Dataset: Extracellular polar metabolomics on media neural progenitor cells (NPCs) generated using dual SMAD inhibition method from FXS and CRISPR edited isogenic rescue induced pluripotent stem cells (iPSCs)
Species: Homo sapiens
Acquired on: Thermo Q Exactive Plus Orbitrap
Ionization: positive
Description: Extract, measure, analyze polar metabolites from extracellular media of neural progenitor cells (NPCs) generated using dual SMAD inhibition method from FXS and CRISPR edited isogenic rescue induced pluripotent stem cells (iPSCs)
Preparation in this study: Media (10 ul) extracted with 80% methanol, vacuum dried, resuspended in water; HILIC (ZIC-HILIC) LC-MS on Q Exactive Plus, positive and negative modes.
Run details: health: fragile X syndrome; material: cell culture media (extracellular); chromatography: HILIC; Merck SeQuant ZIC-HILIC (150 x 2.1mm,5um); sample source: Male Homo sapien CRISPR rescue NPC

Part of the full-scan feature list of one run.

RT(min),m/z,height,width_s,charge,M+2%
7.82,185.128,1.5e5,21,-,-
7.82,272.160,1.4e5,27,-,-
7.82,150.102,1.4e5,23,-,-
7.82,251.160,1.3e5,20,-,-
7.82,222.123,1.2e5,31,-,-
7.82,310.114,1.2e5,20,-,-
7.82,184.060,1.2e5,10,-,-
7.82,266.170,1.1e5,21,-,-
7.82,210.076,1.1e5,9,-,-
7.82,254.149,1.0e5,28,-,-
7.82,385.003,9.7e4,20,-,-
7.82,332.331,8.7e4,7,-,-
7.82,158.117,8.7e4,20,-,-
7.85,198.087,4.1e5,14,-,-
7.85,166.086,3.8e5,20,-,-
7.85,136.087,3.7e5,17,-,-
7.85,201.123,3.0e5,140,-,-
7.85,180.138,2.4e5,14,-,-
7.85,156.057,2.3e5,14,-,-
7.85,156.087,2.3e5,17,-,-
7.85,172.096,2.1e5,30,-,-
7.85,156.065,2.0e5,10,-,-
7.85,167.118,2.0e5,21,-,-
7.85,166.134,1.9e5,33,-,-
7.85,200.139,1.2e5,13,-,-
7.85,233.149,9.2e4,13,-,-
7.85,416.373,8.4e4,26,-,-
7.87,255.154,2.6e5,38,-,-
7.87,194.033,2.3e5,14,-,-
7.87,234.054,1.4e5,13,-,-
7.87,282.108,1.3e5,10,-,-
7.87,113.090,1.3e5,10,-,-
7.87,120.081,1.2e5,13,-,-
7.87,121.063,1.1e5,9,-,-
7.87,200.092,1.0e5,20,-,-
7.90,212.103,5.2e5,13,-,-
7.90,81.045,4.7e5,27,-,-
7.90,182.092,2.4e5,18,-,-
7.90,158.030,2.3e5,18,-,-
7.90,152.082,1.8e5,14,-,-
